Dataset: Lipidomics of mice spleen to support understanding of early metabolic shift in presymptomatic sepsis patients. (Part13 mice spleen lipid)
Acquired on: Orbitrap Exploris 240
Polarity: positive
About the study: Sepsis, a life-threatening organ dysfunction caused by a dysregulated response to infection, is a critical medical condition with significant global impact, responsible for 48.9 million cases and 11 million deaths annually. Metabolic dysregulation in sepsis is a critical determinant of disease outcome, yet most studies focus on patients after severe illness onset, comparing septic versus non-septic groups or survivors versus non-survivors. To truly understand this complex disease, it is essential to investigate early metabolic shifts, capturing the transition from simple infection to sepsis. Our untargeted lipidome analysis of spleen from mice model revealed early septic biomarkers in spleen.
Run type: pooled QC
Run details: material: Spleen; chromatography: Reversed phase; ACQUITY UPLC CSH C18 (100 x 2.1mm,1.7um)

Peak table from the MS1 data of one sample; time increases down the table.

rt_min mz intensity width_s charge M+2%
2.55 556.460 3.2e5 8 1 -
2.56 614.143 1.7e6 5 1 40
2.56 597.116 1.1e6 5 1 39
2.57 642.174 4.4e5 3 1 37
2.60 447.099 3.6e6 5 1 25
2.60 469.081 3.5e6 4 1 25
2.60 429.089 2.4e6 5 1 25
2.60 464.126 1.7e6 5 1 26
2.60 485.055 1.1e6 4 1 36
2.60 547.402 8.6e5 4 1 9
2.60 474.313 4.3e5 4 1 -
2.65 340.394 8.5e5 5 1 -
2.66 519.139 1.3e6 4 1 28
2.66 706.192 3.3e5 6 1 -
2.67 410.399 1.9e6 4 1 4
2.67 704.192 6.8e5 7 - -
2.68 690.140 6.7e5 5 1 48
2.74 530.376 1.1e6 5 1 6
2.74 297.279 8.7e5 5 1 -
2.74 457.287 5.4e5 5 1 -
2.79 431.363 3.6e5 5 1 -
2.80 582.208 9.3e5 5 1 37
2.80 520.140 5.7e5 5 - -
2.80 559.132 3.7e5 5 1 35
2.80 521.137 3.6e5 5 1 16
2.80 575.105 3.4e5 6 1 40
2.82 455.334 4.3e5 5 1 -
2.83 415.342 4.2e5 5 1 -
2.86 614.142 5.6e5 4 1 42
2.87 295.300 6.4e5 3 - -
2.87 704.192 5.8e5 5 - -
2.89 224.128 1.0e6 43 - -
2.91 207.033 3.4e6 5 - -
2.92 227.022 4.5e6 4 - -
2.92 359.028 4.1e6 4 - -
2.92 227.451 3.3e6 5 - -
2.92 375.095 2.9e6 5 - -
2.92 281.052 2.9e6 5 - -
2.92 577.125 2.2e6 6 - -
2.92 519.140 1.8e6 7 - -
2.94 268.978 3.3e6 5 - -
2.94 655.206 2.9e6 6 - -
2.95 449.115 1.8e6 5 - -
2.96 685.258 4.0e6 6 1 -
2.96 652.123 3.6e6 7 1 -
2.96 248.059 2.9e6 6 - -
2.96 672.205 1.8e6 5 - -
2.97 673.241 3.2e6 8 - -
2.99 764.159 1.4e6 5 1 -
2.99 644.208 9.3e5 3 - -
3.01 792.191 5.0e5 3 - -
3.02 312.363 1.3e6 4 - -
3.02 367.227 1.3e6 3 - -
3.02 560.386 6.1e5 4 - -
3.02 681.495 5.9e5 3 2 -
3.02 642.174 5.6e5 5 - -
3.03 747.592 3.3e6 3 1 -
3.03 515.329 2.6e6 3 1 -
3.03 443.268 1.2e6 4 - -
3.03 579.105 1.1e6 3 - -
3.03 763.566 9.9e5 3 - -
3.03 746.596 8.7e5 2 - -
3.03 597.117 7.3e5 5 1 -
3.03 580.106 6.9e5 3 - -
3.03 581.105 4.4e5 3 - -
3.03 537.310 3.7e5 3 - -
3.04 588.418 2.6e6 4 1 14
3.04 371.240 5.6e5 5 - -
3.04 210.110 3.8e5 3 - -
3.04 790.559 3.2e5 3 - -
3.05 704.191 7.3e5 3 1 46
3.05 214.918 4.2e5 5 - -
3.05 236.168 4.1e5 3 - -
3.07 659.482 7.4e5 4 2 -
3.07 761.258 3.2e5 4 - -
3.08 660.487 3.4e5 5 - -
3.09 671.134 1.5e6 4 1 46
3.09 780.210 3.8e5 4 1 -
3.09 744.224 3.4e5 3 - -
3.10 688.162 2.1e6 4 1 46
3.10 637.468 8.7e5 4 2 -
3.10 778.212 4.9e5 5 - -
3.11 319.263 5.4e5 3 - -
3.11 582.207 4.2e5 5 - -
3.12 820.222 4.2e5 3 - -
3.12 994.490 3.4e5 4 - -
3.13 764.159 2.2e6 3 1 66
3.13 615.456 6.3e5 4 2 -
3.13 729.121 5.1e5 3 1 66
3.14 453.254 3.3e5 7 - -
3.15 557.443 3.7e6 3 2 -
3.15 443.268 3.4e6 5 1 -
3.15 746.595 2.2e6 5 - -
3.15 770.535 1.9e6 5 1 15
3.15 741.582 1.2e6 5 1 15
3.15 785.599 7.7e5 3 1 25
3.15 768.651 7.0e5 3 - -
3.15 853.538 6.8e5 5 1 -
3.15 760.647 5.8e5 4 1 -
3.15 427.291 5.4e5 5 1 -
3.15 370.368 5.2e5 4 1 -
3.15 825.535 4.1e5 3 1 -
3.15 517.344 4.0e5 3 - -
3.15 785.549 3.7e5 4 - -
3.16 739.606 4.4e6 3 1 -
3.16 741.640 3.2e6 5 - -
3.16 763.566 3.0e6 5 1 12
3.16 769.575 2.7e6 4 1 9
3.16 341.305 2.4e6 4 1 -
3.16 359.316 2.3e6 4 1 -
3.16 736.597 1.7e6 3 2 -
3.16 791.548 1.3e6 3 1 38
3.16 397.272 1.3e6 3 1 -
3.16 818.567 1.1e6 3 1 -
3.16 840.158 7.7e5 3 1 76
3.16 768.578 6.8e5 4 - -
3.16 762.569 6.1e5 5 - -
3.16 376.342 4.1e5 4 - -
3.16 854.488 3.8e5 5 1 -
3.16 763.052 3.6e5 3 - -
3.17 690.139 4.0e6 3 1 49
3.17 593.442 7.0e5 4 2 -
3.17 371.240 6.7e5 6 1 -
3.17 503.328 4.7e5 4 - -
3.17 704.191 3.3e5 5 1 -
3.17 331.248 3.2e5 6 - -
3.19 511.257 8.6e5 7 - -
3.19 357.049 7.1e5 3 - -
3.19 373.081 5.4e5 4 1 -
3.19 706.169 5.3e5 3 1 -
3.19 448.100 4.3e5 3 - -
3.19 581.105 3.5e5 8 - -
3.20 770.668 1.4e6 3 1 -
3.20 798.699 1.3e6 4 1 -
3.20 784.687 4.3e5 3 - -
3.20 797.702 3.6e5 4 - -
3.20 769.670 3.5e5 3 - -
3.20 718.172 3.4e5 3 - -
3.20 695.097 3.4e5 3 1 -
3.21 597.116 1.4e6 5 1 51
3.21 642.174 1.3e6 3 1 37
3.21 579.105 7.0e5 8 - -
3.21 571.429 6.5e5 4 2 -
3.21 656.191 5.3e5 4 1 -
3.21 633.150 3.9e5 3 - -
3.22 593.158 4.4e6 5 1 36
3.22 580.105 5.8e5 6 - -
3.23 564.251 1.7e6 3 1 28
3.23 536.220 5.0e5 3 - -
3.24 505.178 4.1e6 4 1 28
3.24 449.115 3.8e6 3 1 -
3.24 658.202 2.4e6 3 - -
3.24 659.204 1.7e6 3 1 25
3.24 203.086 1.1e6 5 - -
3.24 359.029 9.8e5 4 1 -
3.24 543.133 7.7e5 3 1 -
3.25 631.174 3.7e6 3 - -
3.25 632.170 2.6e6 3 1 -
3.25 686.236 1.7e6 3 1 40
3.25 635.128 1.5e6 5 1 43
3.25 672.218 1.0e6 3 1 43
3.25 595.134 8.5e5 5 - -
3.25 523.097 8.5e5 3 - -
3.25 413.267 8.1e5 5 1 -
3.25 651.101 8.1e5 3 1 -
3.25 549.416 7.2e5 4 2 -
3.25 403.278 6.1e5 4 - -
3.25 281.053 3.3e5 6 - -
3.26 537.149 1.6e6 4 - -
3.26 391.284 1.6e6 3 1 -
3.26 464.373 1.2e6 4 1 -
3.26 538.149 9.5e5 5 - -
3.26 436.343 5.7e5 3 - -
3.26 539.147 5.5e5 5 - -
3.26 360.363 5.3e5 43 - -
3.26 977.534 4.3e5 3 - -
3.26 389.397 3.8e5 39 - -
3.27 582.208 3.1e6 4 1 34
3.27 575.105 1.9e6 4 1 39
3.27 559.131 1.9e6 4 1 37
3.27 415.037 1.6e6 4 1 20
3.27 596.223 1.1e6 5 1 44
3.27 527.905 5.1e5 3 2 -
3.27 536.165 3.8e5 4 - -
3.27 621.102 3.4e5 4 - -
3.27 976.533 3.4e5 3 - -
3.28 778.212 3.2e6 3 1 59
3.28 524.131 2.7e6 4 1 34
3.28 507.103 1.8e6 4 1 31
3.29 568.192 3.4e6 3 1 28
3.29 670.242 2.0e6 4 1 39
3.29 431.068 1.3e6 5 1 24
3.29 684.258 8.8e5 3 1 36
3.29 505.086 4.5e5 7 - -
3.29 241.074 4.5e5 3 - -
3.29 642.210 4.5e5 4 - -
3.30 649.124 1.5e6 3 1 49
3.30 633.150 1.4e6 4 - -
3.30 634.150 9.6e5 3 - -
3.30 764.160 7.7e5 5 1 62
3.30 635.150 6.5e5 3 - -
3.30 653.125 3.5e5 8 1 -
3.32 688.162 1.5e6 6 1 41
3.33 505.390 4.5e5 3 2 -
3.33 402.358 3.3e5 4 1 -
3.34 430.389 4.2e6 4 1 4
3.34 409.272 3.9e6 4 1 5
3.34 763.606 2.0e6 3 1 10
3.34 241.180 1.4e6 4 1 -
3.34 388.342 1.2e6 3 1 -
3.34 414.358 4.3e5 3 1 -
3.34 896.220 4.2e5 5 1 58
3.34 602.432 3.3e5 3 1 -
3.35 593.158 3.1e6 5 1 43
3.35 840.158 1.0e6 5 1 67
3.36 690.139 8.8e5 3 1 51
3.36 483.377 3.3e5 3 2 -
3.37 588.447 7.2e5 3 1 -
3.37 593.403 4.7e5 3 1 -
3.38 644.511 4.4e5 3 1 -
3.39 524.129 3.5e5 3 1 37
3.40 778.211 1.8e6 5 1 57
3.40 452.446 1.1e6 5 1 -
3.40 613.146 3.5e5 3 - -
3.44 355.070 3.9e6 5 1 18
3.44 461.151 1.3e6 3 1 31
3.44 281.051 8.4e5 5 1 15
3.44 506.209 8.1e5 4 1 31
3.44 482.173 7.0e5 3 1 -
3.44 299.078 7.0e5 3 - -
3.44 499.107 7.0e5 4 1 41
3.44 221.084 6.7e5 3 - -
3.44 340.285 5.2e5 3 2 -
3.44 375.095 4.1e5 4 - -
3.45 670.242 2.8e6 4 1 -
3.45 299.062 2.8e6 4 - -
3.45 633.148 2.1e6 3 1 17
3.45 649.124 2.0e6 4 1 -
3.45 684.257 1.9e6 3 1 -
3.45 298.082 1.0e6 4 - -
3.45 415.037 5.6e5 4 - -
3.45 239.095 5.4e5 3 1 -
3.45 300.061 5.2e5 5 - -
3.45 301.058 3.9e5 4 - -
3.45 203.086 3.7e5 5 - -
3.45 225.043 3.6e5 5 - -
3.46 611.168 2.6e6 4 - -
3.46 429.089 2.0e6 4 1 20
3.46 612.168 1.7e6 4 1 24
3.46 503.107 1.1e6 4 1 36
3.46 447.099 8.5e5 4 1 25
3.46 697.100 4.4e5 3 1 34
3.47 651.101 3.7e6 4 1 44
3.47 672.219 3.5e6 3 1 38
3.47 686.233 1.5e6 3 1 47
3.47 523.096 1.1e6 4 1 28
3.47 563.074 6.7e5 3 1 41
3.47 640.231 6.1e5 4 1 -
3.47 579.105 5.4e5 4 1 42
3.47 566.176 3.3e5 4 - -
3.48 526.431 3.3e5 32 - -
3.48 812.567 3.2e5 3 1 -
3.49 674.286 4.5e5 5 - -
3.51 671.135 3.6e5 5 1 44
3.51 716.193 3.3e5 4 1 -
3.51 653.127 3.2e5 7 - -
3.52 512.467 6.9e5 4 1 -
3.52 558.406 5.8e5 4 1 -
3.53 690.140 1.8e6 3 1 47
3.57 546.407 3.5e6 3 1 -
3.57 473.318 1.8e6 3 1 -
3.57 630.195 1.8e6 12 1 19
3.57 584.451 8.8e5 4 1 -
3.57 532.391 4.3e5 5 - -
3.58 580.192 4.2e6 4 1 31
3.58 559.074 2.8e6 3 1 35
3.58 503.107 2.3e6 3 1 31
3.58 564.161 8.0e5 3 1 -
3.58 545.099 5.7e5 3 - -
3.58 248.059 5.0e5 3 - -
3.58 227.022 4.4e5 4 - -
3.58 224.063 4.1e5 3 - -
3.59 223.064 3.2e6 5 - -
3.59 202.078 3.0e6 5 1 -
3.59 297.082 2.6e6 5 1 13
3.59 281.053 1.7e6 4 - -
3.59 300.061 1.6e6 4 - -
3.59 225.043 1.1e6 5 - -
3.59 301.058 9.3e5 5 - -
3.59 543.101 7.3e5 4 - -
3.59 552.160 6.4e5 5 1 -
3.59 505.086 5.1e5 5 1 39
3.59 225.061 4.8e5 3 - -
3.59 839.179 4.6e5 5 1 -
3.59 544.100 4.5e5 3 - -
3.60 203.086 7.6e5 5 - -
3.60 838.178 4.5e5 5 - -
3.60 688.198 4.3e5 5 - -
3.60 852.231 4.0e5 6 - -
3.60 853.232 3.8e5 5 1 -
3.62 478.178 3.0e6 4 1 27
3.62 355.070 2.8e6 5 1 17
3.62 499.107 7.1e5 4 1 34
3.62 483.133 3.8e5 4 1 -
3.64 362.298 3.0e6 4 2 -
3.64 688.162 1.3e6 5 1 48
3.65 312.326 1.0e6 3 1 -
3.65 694.417 3.4e5 5 1 -
3.66 489.313 5.6e5 4 1 -
3.68 562.402 1.3e6 3 1 7
3.69 745.154 3.4e5 3 - -
3.70 518.376 3.5e6 3 1 -
3.70 481.284 2.1e6 3 1 -
3.70 497.258 1.0e6 3 - -
3.70 403.240 4.3e5 3 - -
3.74 716.229 4.6e6 5 - -
3.74 651.146 3.7e6 4 - -
3.74 718.229 3.1e6 6 - -
3.75 520.140 3.8e6 5 - -
3.75 465.129 2.4e6 5 - -
3.76 224.063 3.5e6 5 - -
3.76 248.059 2.7e6 3 - -
3.76 225.060 2.6e6 5 - -
3.76 281.051 2.4e6 6 - -
3.76 308.026 1.8e6 5 - -
3.77 268.978 3.1e6 5 - -
3.80 634.151 2.2e6 3 - -
3.81 521.118 4.4e6 4 - -
3.81 633.151 3.0e6 3 - -
3.81 649.123 1.6e6 3 - -
3.81 762.179 1.4e6 3 - -
3.81 388.394 1.3e6 22 - -
3.81 671.242 9.8e5 3 - -
3.82 656.227 3.1e6 3 1 39
3.82 631.193 1.9e6 5 1 -
3.82 670.240 1.2e6 4 - -
3.84 853.230 5.4e5 3 - -
3.85 572.423 3.8e6 6 1 9
3.85 499.333 1.7e6 5 - -
3.86 354.409 2.0e6 5 1 -
3.86 544.391 5.6e5 5 - -
3.86 612.165 5.5e5 5 1 37
3.86 566.441 3.8e5 2 - -
3.88 670.155 9.4e5 3 1 25
3.88 709.144 6.4e5 3 1 68
3.88 748.238 3.7e5 3 - -
3.89 669.153 1.3e6 3 - -
3.89 389.397 3.2e5 52 - -
3.92 360.323 4.1e5 3 - -
3.94 340.394 3.5e6 5 1 3
3.94 338.342 2.8e6 4 1 -
3.94 860.544 1.2e6 5 1 17
3.94 675.676 7.3e5 3 1 -
3.94 560.423 6.3e5 4 1 -
3.94 582.171 3.6e5 3 1 33
3.94 487.334 3.3e5 4 - -
3.96 744.224 1.5e6 5 1 56
3.96 669.178 4.0e5 5 - -
3.97 716.193 1.2e6 5 1 52
4.01 886.559 4.5e5 5 1 18
4.02 836.253 7.7e5 4 1 67
4.02 419.316 4.4e5 16 - -
4.02 808.221 3.9e5 4 1 63
4.03 822.147 4.0e6 5 1 67
4.03 593.158 1.5e6 4 1 31
4.03 780.190 7.5e5 3 1 62
4.03 371.240 4.3e5 5 1 -
4.03 300.145 4.0e5 53 - -
4.03 878.210 3.6e5 3 1 49
4.05 760.254 4.0e6 4 1 47
4.05 706.192 3.6e6 3 1 21
4.05 586.439 2.3e6 4 1 9
4.05 513.349 1.6e6 4 1 5
4.05 850.179 6.1e5 5 1 57
4.05 764.181 4.9e5 8 1 27
4.05 805.120 4.5e5 4 1 52
4.05 597.114 3.9e5 4 1 35
4.05 840.158 3.7e5 4 - -
4.05 841.159 3.4e5 3 3 -
4.05 897.221 3.3e5 4 1 42
4.06 746.238 2.3e6 5 1 51
4.06 709.147 2.2e6 5 1 44
4.06 836.543 2.0e6 9 1 -
4.06 725.120 1.0e6 5 1 56
4.06 572.421 5.2e5 4 1 -
4.06 558.405 4.5e5 4 1 -
4.07 819.517 3.9e5 7 1 -
4.08 398.399 7.5e5 5 1 -
4.08 908.294 4.4e5 8 1 56
4.09 852.230 3.0e6 5 1 64
4.09 538.181 1.3e6 5 1 33
4.09 598.149 9.6e5 3 - -
4.09 492.405 3.4e5 16 - -
4.12 706.211 3.5e6 5 1 12
4.12 505.086 2.7e6 4 1 27
4.12 685.186 2.0e6 5 1 59
4.12 723.143 1.8e6 5 1 50
4.12 577.127 1.3e6 5 1 31
4.12 745.262 1.2e6 5 1 -
4.12 489.055 8.9e5 5 1 31
